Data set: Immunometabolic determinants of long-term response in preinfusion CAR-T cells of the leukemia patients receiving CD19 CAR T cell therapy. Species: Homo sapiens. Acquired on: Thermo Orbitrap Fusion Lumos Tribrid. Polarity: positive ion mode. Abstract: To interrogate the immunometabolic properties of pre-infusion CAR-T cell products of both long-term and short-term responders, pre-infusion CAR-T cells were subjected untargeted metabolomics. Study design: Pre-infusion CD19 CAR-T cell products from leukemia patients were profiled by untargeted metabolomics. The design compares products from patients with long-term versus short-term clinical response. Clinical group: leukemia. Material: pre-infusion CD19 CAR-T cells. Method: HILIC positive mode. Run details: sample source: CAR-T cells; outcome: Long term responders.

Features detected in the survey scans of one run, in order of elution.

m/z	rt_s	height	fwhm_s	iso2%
99.0745	150	2.1e5	11	-
175.0978	150	1.8e5	16	-
188.0929	150	1.6e5	27	-
216.1239	150	1.5e5	10	-
229.1196	150	1.5e5	15	-
181.1085	150	1.4e5	7	-
108.0555	150	1.3e5	11	-
121.0634	150	1.3e5	7	-
182.0925	150	1.2e5	10	-
231.1354	150	1.2e5	9	-
200.0929	150	9.9e4	16	-
220.1194	150	9.8e4	6	-
388.2373	150	9.5e4	7	-
111.0804	151	2.2e5	145	-
211.9971	151	1.1e5	17	-
100.0631	151	1.2e5	7	-
79.0416	151	1.0e5	24	-
156.1019	151	9.5e4	11	-
304.1756	151	9.2e4	44	-
288.2898	152	2.5e5	17	-
251.1278	152	9.7e4	26	-
168.1382	152	9.2e4	34	-
111.0440	152	9.2e4	14	-
165.0770	153	1.2e5	4	-
114.0912	153	8.7e5	3	-
123.0803	153	7.2e5	15	-
124.0757	153	3.5e5	106	-
202.2274	153	1.0e5	10	-
145.0761	153	9.9e4	4	-
71.0603	156	1.0e5	74	-
114.0912	156	8.8e5	3	-
172.1080	156	2.4e5	36	-
309.3267	156	1.2e5	14	-
340.2845	156	1.1e5	24	-
170.1175	157	5.8e5	146	-
139.0752	157	1.8e5	56	-
274.2741	157	8.9e5	19	-
186.1125	157	1.3e5	29	-
269.1384	157	9.6e4	87	-
115.0865	158	1.0e6	15	-
178.2833	158	1.8e5	3	-
155.1067	158	1.1e5	143	-
335.2948	158	1.1e5	7	-
186.2314	158	1.1e5	9	-
396.9789	158	1.0e5	27	-
185.0920	158	9.2e4	5	-
113.1072	158	7.1e5	3	-
182.1540	158	1.4e5	44	-
153.1386	158	1.1e5	67	-
123.0997	159	9.8e5	59	-
457.2466	160	1.3e5	22	-
138.0912	160	8.3e5	28	-
132.1018	160	6.0e5	42	-
137.0960	160	2.0e5	101	-
177.1134	161	1.5e5	4	-
89.0345	161	1.0e5	29	-
113.1072	162	8.2e5	14	-
456.2434	162	4.1e5	15	-
84.0637	162	1.4e5	51	-
281.2951	163	1.1e5	15	-
97.0647	163	3.7e5	46	-
126.1106	163	2.3e5	99	-
339.3452	163	9.5e4	14	-
177.1133	164	1.8e5	2	-
188.0929	164	1.4e5	8	-
241.1189	164	1.2e5	45	-
261.1598	164	1.0e5	5	-
163.0977	165	7.9e5	8	-
140.0818	165	7.0e5	3	-
122.0713	165	7.0e5	3	-
112.0868	165	4.9e5	3	-
151.0976	165	3.7e5	3	-
149.0822	165	3.5e5	3	-
136.0869	165	3.4e5	6	-
126.1025	165	3.3e5	10	-
161.0821	165	3.2e5	11	-
138.1025	165	3.1e5	10	-
137.0821	165	2.4e5	8	-
165.1134	165	2.2e5	8	-
178.1088	165	2.0e5	7	-
176.0931	165	1.9e5	7	-
175.0979	165	1.9e5	4	-
204.1242	165	1.7e5	3	-
134.0712	165	1.6e5	4	-
229.1196	165	1.5e5	7	-
150.1027	165	1.5e5	5	-
216.1240	165	1.4e5	2	-
214.1082	165	1.1e5	7	-
114.0742	165	1.4e5	4	-
84.0443	165	9.8e4	36	-
135.0664	165	9.8e4	23	-
257.1273	166	1.7e5	27	-
114.0912	167	7.4e5	2	-
120.0808	167	6.2e5	42	-
246.2428	168	9.6e4	21	-
178.2834	169	2.1e5	6	-
231.1354	169	1.3e5	3	-
217.1196	169	1.3e5	4	-
175.0978	169	1.3e5	5	-
154.0975	169	1.2e5	10	-
123.0803	169	7.1e5	6	-
577.5187	169	2.5e5	9	-
186.2117	169	1.2e5	20	-
766.5702	169	9.4e4	4	-
208.0968	169	9.2e4	3	-
88.0756	170	9.1e5	13	-
200.1281	170	1.1e5	110	-
86.0838	170	2.8e5	8	-
90.0549	170	1.1e5	11	-
110.0712	171	1.1e6	5	-
76.0392	171	2.8e5	4	-
100.0630	171	1.6e5	3	-
158.0924	171	1.4e5	7	-
216.1240	171	1.1e5	4	-
137.0789	171	2.0e5	27	-
119.0684	171	1.2e5	19	-
123.0803	172	6.6e5	7	-
125.0960	172	1.1e5	92	-
335.2945	172	9.3e4	19	-
142.1226	173	1.4e5	98	-
178.1227	174	2.3e5	98	-
122.1014	174	1.5e5	8	-
178.2855	175	6.1e5	2	-
151.0976	175	3.9e5	7	-
137.1072	175	2.4e5	84	-
148.0869	175	1.7e5	14	-
202.2053	175	1.6e5	40	-
229.1195	175	1.4e5	6	-
231.1355	175	1.4e5	6	-
116.0899	175	1.1e5	48	-
108.0555	175	1.0e5	7	-
123.0802	178	5.9e5	2	-
101.0345	178	3.7e5	6	-
217.1195	178	1.2e5	6	-
182.0925	178	9.4e4	6	-
151.1229	179	1.1e5	65	-
113.1072	179	7.1e5	8	-
178.2827	179	3.2e5	2	-
139.1228	182	5.1e5	15	-
423.2716	182	1.1e5	8	-
780.5526	182	9.7e4	30	-
417.2601	182	9.6e4	9	-
782.5688	183	7.4e5	35	-
138.0912	183	7.0e5	21	-
112.0868	183	4.9e5	7	-
149.0822	183	3.9e5	9	-
116.0705	183	2.1e5	44	-
756.5531	183	1.6e5	26	-
202.2274	183	1.4e5	8	-
122.0999	183	1.4e5	56	-
139.0865	183	9.2e4	16	-
88.0756	183	8.6e5	9	-
97.0647	183	2.9e5	8	-
768.5893	183	1.2e5	33	-
230.0040	183	1.1e5	23	-
121.0841	183	1.1e5	14	-
294.1006	184	1.0e5	19	-
136.0868	185	4.0e5	9	-
202.1084	185	3.9e5	5	-
161.0821	185	2.3e5	7	-
148.0869	185	1.4e5	5	-
98.9841	185	1.1e5	42	-
229.1196	185	1.0e5	4	-
186.2316	186	1.3e5	14	-
123.0916	186	2.0e5	103	-
772.5840	186	1.4e5	19	-
283.1752	186	1.2e5	33	-
200.0931	186	1.1e5	5	-
152.0819	186	1.1e5	5	-
105.0698	187	1.2e5	51	-
86.0793	187	2.5e5	4	-
158.0924	187	1.0e5	6	-
140.0817	188	7.1e5	5	-
140.1069	188	1.2e5	56	-
482.4049	189	1.2e5	46	-
74.0983	189	1.2e5	7	-
784.5842	189	9.5e5	32	-
718.5745	189	9.3e4	23	-
178.2839	190	4.9e5	3	-
218.0924	190	1.3e5	61	-
405.2601	190	9.6e4	4	-
113.1072	191	6.8e5	36	-
120.0807	191	6.5e5	13	-
139.1228	191	5.6e5	97	-
124.0873	191	5.5e5	5	-
139.0501	191	2.0e5	51	-
122.1014	191	1.4e5	21	-
192.1746	191	1.0e5	17	-
169.9659	191	9.2e4	25	-
97.0759	192	8.4e5	4	-
244.2636	192	1.1e5	34	-
209.1536	192	9.6e4	77	-
178.2859	194	3.2e5	3	-
146.1539	194	2.3e5	57	-
99.0552	194	8.1e5	4	-
112.0868	195	2.5e5	3	-
763.5940	195	9.7e4	17	-
88.0756	196	8.7e5	14	-
186.2118	196	1.2e5	40	-
230.2479	196	1.3e5	34	-
110.0712	197	8.1e5	4	-
114.0912	197	6.5e5	3	-
140.0817	197	4.4e5	4	-
163.0977	197	4.4e5	7	-
122.0713	197	4.2e5	4	-
145.0971	197	3.8e5	4	-
126.1025	197	3.3e5	5	-
76.0392	197	2.8e5	4	-
86.0837	197	2.6e5	5	-
119.0814	197	2.3e5	5	-
158.0923	197	1.9e5	5	-
153.1134	197	1.6e5	7	-
202.2273	197	1.2e5	3	-
186.2313	197	1.1e5	11	-
330.1965	198	3.7e5	19	-
115.1229	198	2.2e5	59	-
179.0928	199	1.1e5	5	-
97.0759	200	1.0e6	3	-
102.1277	201	3.7e5	108	-
368.3159	201	9.8e4	40	-
123.0804	201	6.8e5	90	-
120.0807	201	6.2e5	3	-
106.0650	201	1.0e5	65	-
122.0712	202	3.1e5	4	-
196.1808	203	1.0e5	35	-
138.0912	204	6.2e5	72	-
707.5413	205	1.6e5	15	-
186.2312	206	1.1e5	6	-
88.0756	207	6.9e5	3	-
178.2844	208	4.5e5	3	-
88.0756	210	7.5e5	3	-
123.0997	211	6.3e5	30	-
202.2272	211	1.0e5	16	-
186.2315	211	9.6e4	5	-
120.0807	212	6.6e5	22	-
725.5304	213	1.0e5	37	-
88.0756	214	6.9e5	5	-
101.0709	214	6.8e5	3	-
97.0647	214	3.1e5	29	-
209.1172	214	9.6e4	59	-
676.5471	214	9.2e4	45	-
81.0446	215	8.5e5	5	-
90.0549	216	1.6e5	46	-
101.0708	216	9.0e5	4	-
122.0713	216	2.3e5	5	-
101.0345	216	1.5e5	5	-
112.0868	216	1.4e5	4	-
178.2852	217	3.5e5	3	-
163.0977	217	2.1e5	4	-
100.0756	220	1.1e6	23	-
282.2792	220	3.3e5	17	-
124.0523	221	4.5e5	63	-
87.0552	221	4.4e5	77	-
101.0709	221	7.2e5	3	-
202.2274	222	9.8e4	10	-
612.1829	223	1.1e5	28	-
179.0353	223	1.0e5	28	-
300.2899	225	2.3e5	16	-
178.2841	226	3.4e5	2	-
88.0756	226	6.7e5	5	-
98.0710	226	6.5e5	2	-
110.0712	228	2.6e5	4	-
140.0817	228	2.5e5	4	-
163.0977	228	2.4e5	3	-
126.1025	228	1.5e5	5	-
112.0868	228	1.2e5	4	-
675.5436	229	1.7e5	35	-
105.0658	229	1.3e5	36	-
120.0807	230	4.6e5	11	-
178.2831	230	2.6e5	2	-
101.0709	230	7.5e5	8	-
156.1131	230	5.6e5	85	-
88.0505	231	4.0e5	61	-
98.0712	233	2.9e5	4	-
118.0862	234	4.9e5	37	-
202.2274	234	1.2e5	7	-
186.2315	234	9.9e4	8	-
721.5068	235	2.0e5	54	-
403.4262	235	1.8e5	4	-
793.5936	235	1.4e5	17	-
178.2831	235	4.0e5	3	-
790.5741	237	9.8e4	9	-
209.1536	237	9.2e4	30	-
792.5900	238	2.4e5	17	-
766.5745	238	4.3e5	12	-
101.0709	239	7.1e5	8	-
178.2841	239	3.6e5	3	-
83.0603	240	8.1e5	4	-
794.6053	241	4.7e5	17	-
232.9982	241	1.6e5	72	-
160.1331	241	1.3e5	15	-
205.0035	241	1.0e5	41	-
202.2053	241	1.0e5	23	-
796.6202	242	2.7e5	18	-
286.0728	242	2.7e5	53	-
178.2854	242	3.3e5	4	-
85.0760	243	4.4e5	2	-
98.0712	243	3.6e5	3	-
100.0756	244	6.7e5	5	-
768.5898	244	6.6e5	12	-
797.6247	244	1.3e5	16	-
83.0603	245	8.3e5	6	-
796.5832	247	1.7e5	13	-
97.0647	247	2.5e5	58	-
116.1433	247	1.1e5	14	-
85.0759	248	7.4e5	2	-
214.9875	248	5.4e5	54	-
98.0712	248	5.2e5	4	-
163.9683	248	5.0e5	44	-
124.0869	248	2.9e5	2	-
100.0756	248	7.5e5	6	-
154.9773	248	1.4e5	47	-
742.5746	248	1.0e5	13	-
537.8789	248	9.2e4	38	-
167.9641	250	2.2e5	41	-
770.6039	251	2.3e5	15	-
798.5991	251	2.1e5	10	-
83.0603	251	7.8e5	5	-
780.5534	251	3.7e5	12	-
744.5905	251	3.4e5	16	-
87.3996	251	2.1e5	11	-
772.6213	251	1.7e5	12	-
87.4014	251	1.1e5	14	-
98.9841	251	1.1e5	41	-
204.9948	252	4.1e5	42	-
716.5589	252	1.2e5	11	-
206.9918	253	2.7e5	40	-
306.0052	253	1.6e5	18	-
371.1012	253	1.0e5	123	-
87.1757	253	9.7e4	12	-
178.2852	254	5.4e5	2	-
774.5425	254	1.7e5	9	-
745.5935	254	1.5e5	16	-
472.4110	254	1.1e5	32	-
799.6029	254	9.8e4	11	-
113.1072	255	5.6e5	40	-
165.9652	255	2.9e5	45	-
773.5882	255	2.6e5	12	-
776.5578	255	1.8e5	12	-
754.5370	255	1.6e5	13	-
202.2053	255	1.1e5	9	-
138.0427	255	1.8e5	14	-
170.1651	255	1.7e5	13	-
202.2273	256	1.2e5	14	-
100.0756	256	7.0e5	20	-
101.0709	256	5.2e5	32	-
772.5844	256	5.0e5	12	-
184.0734	256	4.3e5	17	-
757.5572	256	3.2e5	10	-
746.6061	257	8.7e5	13	13
83.0603	257	8.4e5	6	-
774.5998	257	5.7e5	13	-
98.0712	257	2.4e5	4	-
751.5464	258	3.4e5	12	-
756.5534	258	6.6e5	9	-
84.5090	258	6.2e5	9	-
718.5745	258	5.9e5	10	-
84.6205	258	2.5e5	9	-
84.2851	258	1.6e5	9	-
84.6222	258	1.4e5	7	-
550.6285	258	1.2e5	7	-
684.2029	258	1.0e5	29	-
162.9688	258	1.0e5	29	-
84.5107	259	3.3e5	9	-
778.5735	259	1.4e5	9	-
423.2714	259	1.1e5	75	-
417.2600	259	9.4e4	58	-
178.2826	259	4.8e5	5	-
752.5573	259	4.5e5	10	-
199.9991	259	2.0e5	53	-
690.5431	259	1.4e5	11	-
750.5428	260	8.0e5	11	-
748.5274	260	5.9e5	7	-
719.5780	260	2.5e5	10	-
186.9931	260	1.7e5	82	-
202.2274	260	1.2e5	4	-
155.9742	260	9.5e4	14	-
730.5381	260	5.0e5	10	-
410.3743	260	1.8e5	49	-
81.3945	260	1.4e5	7	-
158.9724	260	1.2e5	45	-
344.2279	260	1.1e5	66	-
583.5078	260	1.1e5	7	-
124.0867	261	4.5e5	5	-
85.0759	261	3.2e5	3	-
537.1661	261	2.8e5	234	-
131.1623	261	4.5e5	51	-
735.5711	263	4.7e5	10	-
722.5105	263	1.9e5	11	-
726.5381	263	1.8e5	9	-
228.0197	263	7.3e5	75	-
186.2115	263	1.1e5	7	-
124.0864	263	9.3e4	9	-
196.0039	264	1.1e5	18	-
482.4049	264	9.9e4	18	-
692.5583	264	2.4e5	8	-
720.5528	264	2.4e5	7	-
377.2285	264	1.0e5	37	-
792.5526	265	5.0e5	7	-
704.5220	265	3.9e5	7	-
